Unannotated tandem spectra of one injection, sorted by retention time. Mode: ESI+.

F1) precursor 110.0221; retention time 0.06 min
```text
55.9342 -> I=0.29
72.9365 -> I=0.14
77.9996 -> I=0.13
81.9370 -> I=0.11
87.0035 -> I=1.00
90.9475 -> I=0.24
96.0090 -> I=0.67
99.9481 -> I=0.59
100.9437 -> I=0.08
110.0189 -> I=0.13
```

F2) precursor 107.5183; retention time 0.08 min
```text
55.9340 -> I=0.49
77.9979 -> I=0.21
86.0062 -> I=0.33
87.0039 -> I=1.00
90.9476 -> I=0.34
94.0110 -> I=0.15
95.0109 -> I=0.21
96.0092 -> I=0.54
97.9533 -> I=0.17
99.9480 -> I=0.70
```

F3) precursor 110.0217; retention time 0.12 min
```text
55.9339 -> I=0.27
72.9364 -> I=0.14
77.9988 -> I=0.14
81.9366 -> I=0.12
87.0037 -> I=1.00
90.9475 -> I=0.28
96.0092 -> I=0.61
97.0089 -> I=0.12
99.9474 -> I=0.57
110.0195 -> I=0.12
```

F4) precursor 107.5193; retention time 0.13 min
```text
55.9347 -> I=0.29
72.9367 -> I=0.31
81.9373 -> I=0.21
87.0033 -> I=1.00
90.9470 -> I=0.34
95.0101 -> I=0.21
96.0085 -> I=0.97
97.9519 -> I=0.32
99.9477 -> I=0.73
105.0133 -> I=0.19
```

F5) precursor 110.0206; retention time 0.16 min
```text
55.9343 -> I=0.26
72.9368 -> I=0.19
77.9980 -> I=0.12
81.9368 -> I=0.07
87.0037 -> I=1.00
90.9475 -> I=0.35
96.0090 -> I=0.71
97.0095 -> I=0.11
99.9473 -> I=0.54
110.0190 -> I=0.08
```

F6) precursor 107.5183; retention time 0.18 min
```text
55.9340 -> I=0.51
77.9992 -> I=0.10
81.9376 -> I=0.06
86.0054 -> I=0.16
87.0038 -> I=1.00
90.9476 -> I=0.37
96.0087 -> I=0.29
97.9527 -> I=0.11
99.0143 -> I=0.07
99.9478 -> I=0.46
```

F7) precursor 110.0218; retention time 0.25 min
```text
55.9342 -> I=0.23
72.9367 -> I=0.16
77.9982 -> I=0.11
81.9374 -> I=0.09
86.0068 -> I=0.08
87.0035 -> I=1.00
90.9473 -> I=0.29
96.0090 -> I=0.60
99.9474 -> I=0.52
110.0204 -> I=0.15
```

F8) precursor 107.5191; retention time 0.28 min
```text
55.9342 -> I=0.32
72.9367 -> I=0.22
81.9362 -> I=0.26
86.0057 -> I=0.43
87.0039 -> I=1.00
90.9467 -> I=0.30
95.0120 -> I=0.26
96.0091 -> I=0.54
99.9479 -> I=0.56
100.9437 -> I=0.13
```

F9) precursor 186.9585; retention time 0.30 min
```text
55.9339 -> I=0.67
56.9424 -> I=0.58
72.9363 -> I=1.00
90.9467 -> I=0.71
113.9632 -> I=0.42
116.9714 -> I=0.42
117.9795 -> I=0.45
118.9422 -> I=0.39
126.9670 -> I=0.35
159.9691 -> I=0.42
```

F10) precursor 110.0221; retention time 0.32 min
```text
55.9340 -> I=0.34
72.9367 -> I=0.19
86.0062 -> I=0.09
87.0040 -> I=1.00
90.9471 -> I=0.27
96.0088 -> I=0.77
97.9528 -> I=0.08
99.9478 -> I=0.77
100.9448 -> I=0.09
110.0197 -> I=0.18
```

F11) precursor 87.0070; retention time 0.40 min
```text
55.9342 -> I=1.00
71.9469 -> I=0.10
72.9377 -> I=0.23
79.9406 -> I=0.17
81.9343 -> I=0.07
87.0032 -> I=0.21
```

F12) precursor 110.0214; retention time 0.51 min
```text
55.9340 -> I=0.22
72.9373 -> I=0.15
87.0039 -> I=1.00
90.9475 -> I=0.28
96.0095 -> I=0.49
97.0091 -> I=0.19
99.9478 -> I=0.58
105.0143 -> I=0.16
106.0148 -> I=0.09
110.0196 -> I=0.10
```

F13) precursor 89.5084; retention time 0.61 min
```text
53.9374 -> I=0.12
55.9347 -> I=1.00
56.9349 -> I=0.10
56.9648 -> I=0.09
57.9346 -> I=0.17
72.9362 -> I=0.25
77.9986 -> I=0.09
81.9374 -> I=0.22
87.0034 -> I=0.31
88.0019 -> I=0.10
```

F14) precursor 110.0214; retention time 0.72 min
```text
55.9340 -> I=0.31
72.9370 -> I=0.25
77.9987 -> I=0.15
87.0034 -> I=1.00
90.9474 -> I=0.27
96.0092 -> I=0.69
97.0090 -> I=0.13
99.9476 -> I=0.72
100.9432 -> I=0.12
110.0201 -> I=0.16
```

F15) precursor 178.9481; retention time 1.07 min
```text
101.0027 -> I=1.00
103.0553 -> I=0.20
105.0711 -> I=0.35
116.0033 -> I=0.14
120.0827 -> I=0.24
133.0652 -> I=0.43
134.9544 -> I=0.35
140.0104 -> I=0.17
147.0042 -> I=0.17
152.9660 -> I=0.26
```

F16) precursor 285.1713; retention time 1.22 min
```text
69.0699 -> I=0.18
87.0441 -> I=0.14
134.1013 -> I=0.13
135.9671 -> I=0.15
174.0555 -> I=0.13
189.0633 -> I=0.13
208.0629 -> I=0.22
225.0122 -> I=0.17
249.1966 -> I=0.17
285.1693 -> I=1.00
```

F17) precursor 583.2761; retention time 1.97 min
```text
135.1164 -> I=0.17
175.1485 -> I=0.17
193.1584 -> I=0.14
265.0890 -> I=0.10
283.0554 -> I=0.16
301.0652 -> I=0.20
319.0753 -> I=0.18
337.0865 -> I=1.00
338.0879 -> I=0.16
339.0838 -> I=0.31
```

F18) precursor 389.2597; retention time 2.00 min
```text
135.1170 -> I=0.11
175.1478 -> I=0.09
230.1415 -> I=0.09
239.1489 -> I=0.10
248.1535 -> I=0.15
257.1589 -> I=0.45
266.1639 -> I=1.00
267.1279 -> I=0.09
267.1659 -> I=0.07
283.0986 -> I=0.07
```

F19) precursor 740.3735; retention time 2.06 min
```text
265.0888 -> I=0.34
283.0992 -> I=0.24
301.1095 -> I=0.19
458.1620 -> I=0.24
476.1729 -> I=0.52
477.1766 -> I=0.16
494.1828 -> I=1.00
495.1868 -> I=0.30
496.1844 -> I=0.16
510.2632 -> I=0.13
```

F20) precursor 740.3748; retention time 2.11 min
```text
265.0888 -> I=0.36
283.0993 -> I=0.27
301.1099 -> I=0.17
458.1629 -> I=0.22
476.1724 -> I=0.46
477.1756 -> I=0.17
494.1827 -> I=1.00
495.1861 -> I=0.30
496.1864 -> I=0.18
510.2641 -> I=0.11
```

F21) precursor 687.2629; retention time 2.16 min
```text
265.0885 -> I=0.68
283.0978 -> I=0.38
301.1102 -> I=0.19
458.1620 -> I=0.20
475.1644 -> I=0.57
476.1724 -> I=1.00
477.1732 -> I=0.35
494.1831 -> I=0.97
495.1838 -> I=0.40
496.1860 -> I=0.19
```

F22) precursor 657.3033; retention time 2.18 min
```text
175.1471 -> I=0.07
236.0499 -> I=0.11
254.0611 -> I=0.47
306.0931 -> I=0.08
428.2015 -> I=0.26
429.2004 -> I=0.08
446.2109 -> I=1.00
447.2137 -> I=0.25
464.2218 -> I=0.10
465.2285 -> I=0.07
```

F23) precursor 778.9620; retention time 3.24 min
```text
165.0915 -> I=0.22
177.1257 -> I=0.35
265.1798 -> I=0.40
328.1614 -> I=0.28
328.6626 -> I=0.20
355.1199 -> I=0.32
478.2563 -> I=1.00
478.7594 -> I=0.85
479.2607 -> I=0.58
479.7642 -> I=0.22
```

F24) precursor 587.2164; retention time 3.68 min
```text
249.1586 -> I=0.06
271.1419 -> I=0.14
287.1333 -> I=0.07
303.0787 -> I=0.13
321.0459 -> I=0.10
321.0903 -> I=0.19
337.0603 -> I=0.06
339.0549 -> I=1.00
340.0584 -> I=0.16
341.0514 -> I=0.27
```

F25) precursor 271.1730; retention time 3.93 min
```text
91.0541 -> I=0.52
95.0492 -> I=0.34
105.0689 -> I=0.32
129.0701 -> I=0.40
133.0997 -> I=0.46
199.1100 -> I=0.34
211.1411 -> I=0.34
238.0860 -> I=0.36
256.0992 -> I=0.56
271.1710 -> I=1.00
```

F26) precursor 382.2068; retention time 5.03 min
```text
148.0386 -> I=0.08
149.0694 -> I=0.08
161.0702 -> I=0.06
163.0499 -> I=0.15
176.0344 -> I=0.25
177.0657 -> I=0.88
178.0509 -> I=0.10
178.0736 -> I=1.00
179.0807 -> I=0.08
189.0650 -> I=0.05
```

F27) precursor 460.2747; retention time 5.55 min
```text
135.1152 -> I=0.05
176.0338 -> I=0.06
189.1610 -> I=0.04
204.0281 -> I=0.04
220.0601 -> I=0.51
221.0615 -> I=0.05
248.0941 -> I=0.04
428.2422 -> I=1.00
429.2442 -> I=0.24
440.2034 -> I=0.05
```

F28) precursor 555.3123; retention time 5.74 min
```text
204.0646 -> I=0.08
275.1602 -> I=0.18
303.1549 -> I=0.06
329.1686 -> I=0.05
412.2482 -> I=1.00
413.2504 -> I=0.30
440.2419 -> I=0.69
441.2461 -> I=0.16
553.2909 -> I=0.07
555.3074 -> I=0.51
```

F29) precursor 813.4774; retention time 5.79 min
```text
384.2163 -> I=1.00
385.2202 -> I=0.27
430.2587 -> I=0.15
```

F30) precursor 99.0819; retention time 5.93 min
```text
55.9343 -> I=1.00
57.9333 -> I=0.20
69.0331 -> I=0.34
70.9392 -> I=0.18
72.9365 -> I=0.87
81.0688 -> I=0.34
81.9373 -> I=0.27
82.0716 -> I=0.20
87.0038 -> I=0.58
90.9470 -> I=0.56
```

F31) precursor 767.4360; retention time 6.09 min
```text
382.2012 -> I=0.15
386.2328 -> I=1.00
387.2352 -> I=0.08
```

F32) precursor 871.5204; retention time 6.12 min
```text
386.2322 -> I=0.04
468.2737 -> I=0.26
469.2766 -> I=0.08
486.2841 -> I=1.00
487.2873 -> I=0.34
488.2893 -> I=0.05
```

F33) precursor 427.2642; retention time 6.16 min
```text
150.0550 -> I=0.06
177.0657 -> I=0.56
178.0490 -> I=0.18
178.0692 -> I=0.06
179.0568 -> I=0.21
386.2321 -> I=1.00
387.2356 -> I=0.26
388.2382 -> I=0.04
427.2581 -> I=0.48
```

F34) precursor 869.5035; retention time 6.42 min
```text
468.2733 -> I=0.18
469.2766 -> I=0.05
484.2684 -> I=0.04
486.2845 -> I=1.00
487.2872 -> I=0.31
488.2898 -> I=0.05
```

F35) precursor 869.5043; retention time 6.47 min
```text
468.2737 -> I=0.18
469.2775 -> I=0.05
486.2847 -> I=1.00
487.2881 -> I=0.32
488.2899 -> I=0.05
```

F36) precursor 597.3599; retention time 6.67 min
```text
329.1718 -> I=0.06
331.1841 -> I=0.07
454.2944 -> I=1.00
455.2957 -> I=0.33
456.2979 -> I=0.10
482.2885 -> I=0.77
483.2913 -> I=0.22
484.2940 -> I=0.05
595.3541 -> I=0.21
597.3527 -> I=0.41
```

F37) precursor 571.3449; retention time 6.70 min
```text
107.0473 -> I=0.21
232.1298 -> I=0.28
265.1538 -> I=0.52
384.2150 -> I=0.24
386.2264 -> I=0.21
454.2954 -> I=1.00
455.3008 -> I=0.43
482.2870 -> I=0.69
569.3157 -> I=0.35
571.3369 -> I=0.54
```

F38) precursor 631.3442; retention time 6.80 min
```text
349.1608 -> I=0.07
488.2790 -> I=1.00
489.2826 -> I=0.36
516.2733 -> I=0.37
517.2761 -> I=0.13
629.3366 -> I=0.07
631.3369 -> I=0.48
```

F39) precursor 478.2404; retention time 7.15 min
```text
133.1012 -> I=0.04
189.1633 -> I=0.07
242.0605 -> I=0.05
270.0504 -> I=1.00
271.0566 -> I=0.43
272.0617 -> I=0.11
338.1155 -> I=0.04
385.2009 -> I=0.10
386.2031 -> I=0.05
439.2113 -> I=0.05
```

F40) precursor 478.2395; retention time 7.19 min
```text
119.0859 -> I=0.04
189.1630 -> I=0.04
207.1753 -> I=0.03
270.0505 -> I=0.54
271.0566 -> I=0.21
272.0616 -> I=0.05
338.1061 -> I=0.03
385.1989 -> I=0.04
463.2328 -> I=0.02
478.2326 -> I=1.00
```

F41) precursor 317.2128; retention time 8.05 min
```text
105.0742 -> I=0.48
107.0466 -> I=1.00
117.0681 -> I=0.51
120.9805 -> I=0.53
129.0704 -> I=0.56
131.0851 -> I=0.61
199.0765 -> I=0.52
229.1953 -> I=0.99
257.1799 -> I=0.71
274.1888 -> I=0.78
```

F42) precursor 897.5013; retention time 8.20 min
```text
689.3047 -> I=0.17
690.3092 -> I=0.08
833.4692 -> I=0.14
834.4739 -> I=0.12
851.4814 -> I=0.21
852.4852 -> I=0.12
879.4761 -> I=0.18
880.4805 -> I=0.12
895.4772 -> I=0.10
897.4894 -> I=1.00
```

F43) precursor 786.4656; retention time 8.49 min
```text
193.0502 -> I=0.04
384.2165 -> I=0.12
401.2308 -> I=0.83
402.2361 -> I=0.22
403.2352 -> I=0.04
754.4294 -> I=1.00
755.4327 -> I=0.43
756.4390 -> I=0.12
```

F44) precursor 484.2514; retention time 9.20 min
```text
55.0533 -> I=0.48
107.0848 -> I=0.63
109.0998 -> I=0.44
161.1305 -> I=0.63
173.1313 -> I=0.71
191.1805 -> I=0.60
468.3055 -> I=0.63
482.2838 -> I=0.49
482.3308 -> I=0.44
482.3670 -> I=1.00
```

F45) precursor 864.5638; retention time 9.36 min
```text
371.2189 -> I=0.59
384.2140 -> I=0.73
403.2467 -> I=0.58
497.2910 -> I=1.00
619.3306 -> I=0.57
787.3779 -> I=0.51
833.3740 -> I=0.48
848.4794 -> I=0.52
862.4445 -> I=0.75
862.4765 -> I=0.60
```

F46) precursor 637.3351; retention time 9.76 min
```text
189.1620 -> I=0.08
207.1727 -> I=0.05
373.0806 -> I=0.61
374.0837 -> I=0.17
375.0905 -> I=0.05
429.1432 -> I=0.14
430.1492 -> I=0.04
595.3438 -> I=0.03
635.3751 -> I=0.08
637.3257 -> I=1.00
```

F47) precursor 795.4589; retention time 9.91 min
```text
559.2744 -> I=0.01
577.2827 -> I=0.07
578.2876 -> I=0.02
695.4010 -> I=0.01
709.3777 -> I=0.04
710.3806 -> I=0.02
777.4385 -> I=0.12
778.4429 -> I=0.06
779.4467 -> I=0.02
795.4504 -> I=1.00
```

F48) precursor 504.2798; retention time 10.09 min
```text
104.0496 -> I=0.02
226.0863 -> I=0.04
227.0920 -> I=0.02
254.0811 -> I=0.45
255.0872 -> I=0.18
256.0911 -> I=0.02
444.2493 -> I=0.04
504.2737 -> I=1.00
```

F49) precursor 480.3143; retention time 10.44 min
```text
190.0506 -> I=0.02
201.1273 -> I=0.02
228.1377 -> I=0.05
244.1321 -> I=0.11
245.1403 -> I=0.12
272.1273 -> I=0.16
273.1346 -> I=0.26
274.1398 -> I=0.06
478.2956 -> I=0.08
480.3100 -> I=1.00
```

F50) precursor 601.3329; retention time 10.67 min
```text
384.2161 -> I=0.12
509.2422 -> I=0.11
527.2537 -> I=0.13
539.2898 -> I=0.12
541.2697 -> I=0.10
542.2746 -> I=0.14
557.2996 -> I=0.57
558.3026 -> I=0.16
599.3719 -> I=0.16
601.3257 -> I=1.00
```

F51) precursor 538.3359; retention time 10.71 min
```text
93.0692 -> I=0.06
107.0484 -> I=0.04
123.1163 -> I=0.04
163.0373 -> I=0.04
165.0542 -> I=0.07
217.0845 -> I=0.07
353.2090 -> I=0.05
450.2612 -> I=0.04
536.3136 -> I=0.08
538.3296 -> I=1.00
```

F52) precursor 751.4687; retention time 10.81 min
```text
181.0476 -> I=0.12
309.1307 -> I=0.15
393.2242 -> I=0.09
421.2173 -> I=0.14
564.3256 -> I=0.14
593.3273 -> I=0.21
594.3313 -> I=0.09
609.3242 -> I=0.15
736.5723 -> I=0.13
751.4583 -> I=1.00
```

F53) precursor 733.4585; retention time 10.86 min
```text
405.2236 -> I=0.32
477.2435 -> I=0.28
533.3049 -> I=0.24
577.3321 -> I=0.72
578.3375 -> I=0.32
588.3617 -> I=1.00
589.3665 -> I=0.44
633.3618 -> I=0.49
687.4401 -> I=0.28
733.4492 -> I=0.99
```

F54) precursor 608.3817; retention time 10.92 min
```text
256.1328 -> I=0.32
257.1134 -> I=0.16
296.2002 -> I=0.13
299.2001 -> I=0.30
310.1788 -> I=1.00
311.1837 -> I=0.26
312.1959 -> I=0.27
377.3205 -> I=0.25
606.3760 -> I=0.20
608.3743 -> I=0.95
```

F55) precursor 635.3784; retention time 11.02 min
```text
207.1723 -> I=0.17
272.1262 -> I=0.19
296.2059 -> I=0.18
337.1775 -> I=0.41
602.3776 -> I=0.17
619.3458 -> I=0.15
633.3545 -> I=0.37
633.4013 -> I=0.23
633.4531 -> I=0.18
635.3710 -> I=1.00
```

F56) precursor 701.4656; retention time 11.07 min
```text
109.1010 -> I=0.03
135.1149 -> I=0.04
211.0936 -> I=0.04
421.2162 -> I=0.04
513.3575 -> I=0.04
529.3501 -> I=0.04
585.3236 -> I=0.03
699.4026 -> I=0.03
699.4360 -> I=0.05
701.4575 -> I=1.00
```

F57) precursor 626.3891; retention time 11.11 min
```text
256.1325 -> I=0.57
257.1165 -> I=0.69
297.1861 -> I=0.10
299.2001 -> I=0.24
312.1948 -> I=0.42
313.2029 -> I=0.25
314.2100 -> I=0.09
329.2119 -> I=0.09
610.3903 -> I=0.09
626.3813 -> I=1.00
```

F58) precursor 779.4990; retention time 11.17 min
```text
451.2652 -> I=0.27
482.2848 -> I=0.27
566.3747 -> I=0.33
623.3746 -> I=0.87
624.3798 -> I=0.39
634.4056 -> I=0.75
635.4089 -> I=0.33
679.4014 -> I=0.47
733.4895 -> I=0.26
779.4915 -> I=1.00
```

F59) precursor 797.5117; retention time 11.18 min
```text
353.2067 -> I=0.51
386.2311 -> I=0.57
435.2319 -> I=0.96
467.2657 -> I=0.40
607.3447 -> I=0.66
610.3708 -> I=0.68
611.3717 -> I=0.60
639.3777 -> I=1.00
640.3676 -> I=0.40
795.4891 -> I=0.70
```

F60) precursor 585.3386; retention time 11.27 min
```text
457.2122 -> I=0.07
470.2188 -> I=0.11
511.2592 -> I=0.13
525.2740 -> I=0.17
526.2820 -> I=0.43
527.2842 -> I=0.19
541.3052 -> I=0.49
542.3076 -> I=0.16
569.3642 -> I=0.06
585.3323 -> I=1.00
```

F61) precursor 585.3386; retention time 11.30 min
```text
457.2129 -> I=0.07
470.2177 -> I=0.11
511.2588 -> I=0.19
512.2612 -> I=0.08
525.2722 -> I=0.21
526.2806 -> I=0.58
527.2848 -> I=0.20
541.3048 -> I=0.49
542.3073 -> I=0.21
585.3311 -> I=1.00
```

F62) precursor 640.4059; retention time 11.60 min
```text
252.1381 -> I=0.21
257.1170 -> I=0.51
258.1206 -> I=0.09
275.1272 -> I=0.08
280.1696 -> I=0.07
295.1916 -> I=0.06
296.2005 -> I=0.10
327.2194 -> I=0.09
328.2243 -> I=0.06
640.3989 -> I=1.00
```

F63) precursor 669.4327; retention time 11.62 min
```text
541.3056 -> I=0.12
555.3200 -> I=1.00
556.3254 -> I=0.48
557.3267 -> I=0.10
563.3271 -> I=0.07
600.3531 -> I=0.39
601.3578 -> I=0.25
625.3961 -> I=0.17
626.4026 -> I=0.11
669.4240 -> I=0.46
```

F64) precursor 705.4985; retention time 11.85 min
```text
109.1009 -> I=0.02
195.0984 -> I=0.02
211.0943 -> I=0.03
421.2200 -> I=0.04
422.2228 -> I=0.02
495.4047 -> I=0.01
517.3845 -> I=0.04
533.3801 -> I=0.04
534.3809 -> I=0.02
705.4904 -> I=1.00
```

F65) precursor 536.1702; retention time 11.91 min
```text
73.0463 -> I=0.14
91.0571 -> I=0.22
149.0452 -> I=0.16
167.0549 -> I=0.24
239.0934 -> I=0.14
281.0526 -> I=0.22
299.0614 -> I=1.00
301.0582 -> I=0.15
415.0364 -> I=0.15
503.1052 -> I=0.34
```

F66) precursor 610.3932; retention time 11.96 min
```text
257.1170 -> I=0.39
258.1219 -> I=0.07
275.1286 -> I=0.06
282.1840 -> I=0.20
297.2090 -> I=0.28
298.2136 -> I=0.13
324.2315 -> I=0.06
579.3165 -> I=0.07
608.3745 -> I=0.11
610.3862 -> I=1.00
```

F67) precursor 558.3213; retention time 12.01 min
```text
85.9967 -> I=0.13
129.9874 -> I=1.00
449.2966 -> I=0.05
450.3061 -> I=0.04
451.3170 -> I=0.33
452.3156 -> I=0.05
471.3040 -> I=0.05
556.3493 -> I=0.07
556.4127 -> I=0.08
558.3187 -> I=0.19
```

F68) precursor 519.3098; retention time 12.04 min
```text
90.9761 -> I=0.23
270.3161 -> I=0.16
296.1990 -> I=0.21
297.2051 -> I=0.16
298.3457 -> I=0.32
451.3166 -> I=1.00
452.3184 -> I=0.44
492.3539 -> I=0.11
517.3652 -> I=0.09
519.3040 -> I=0.12
```

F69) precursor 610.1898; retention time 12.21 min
```text
73.0463 -> I=0.18
167.0552 -> I=0.22
239.0949 -> I=0.30
285.0103 -> I=0.34
299.0620 -> I=0.31
355.0697 -> I=0.78
356.0707 -> I=0.35
607.3887 -> I=0.80
608.3904 -> I=1.00
610.1828 -> I=0.82
```

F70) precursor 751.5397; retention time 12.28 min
```text
129.9870 -> I=0.04
435.2364 -> I=0.07
436.2356 -> I=0.03
467.2634 -> I=0.03
512.2436 -> I=0.03
533.3826 -> I=0.04
719.5038 -> I=0.25
720.5130 -> I=0.15
749.5007 -> I=0.04
751.5323 -> I=1.00
```

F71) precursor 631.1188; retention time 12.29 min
```text
255.1510 -> I=0.10
311.2123 -> I=0.29
312.2127 -> I=0.31
313.2197 -> I=0.11
324.2275 -> I=0.11
603.4503 -> I=0.11
629.3832 -> I=0.17
629.4716 -> I=0.17
629.5496 -> I=0.09
631.1098 -> I=1.00
```

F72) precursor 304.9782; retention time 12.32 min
```text
62.9822 -> I=0.04
85.9958 -> I=0.11
91.0538 -> I=0.12
92.0567 -> I=0.06
122.0978 -> I=0.05
129.9874 -> I=1.00
149.0258 -> I=0.04
151.9701 -> I=0.04
212.2384 -> I=0.08
271.0838 -> I=0.05
```

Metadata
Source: Stachybotrys
MS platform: Xevo G2 Q-Tof
Treatment: SAHA (HDAC inhibitor)
Title: Stachybotrys at
MassIVE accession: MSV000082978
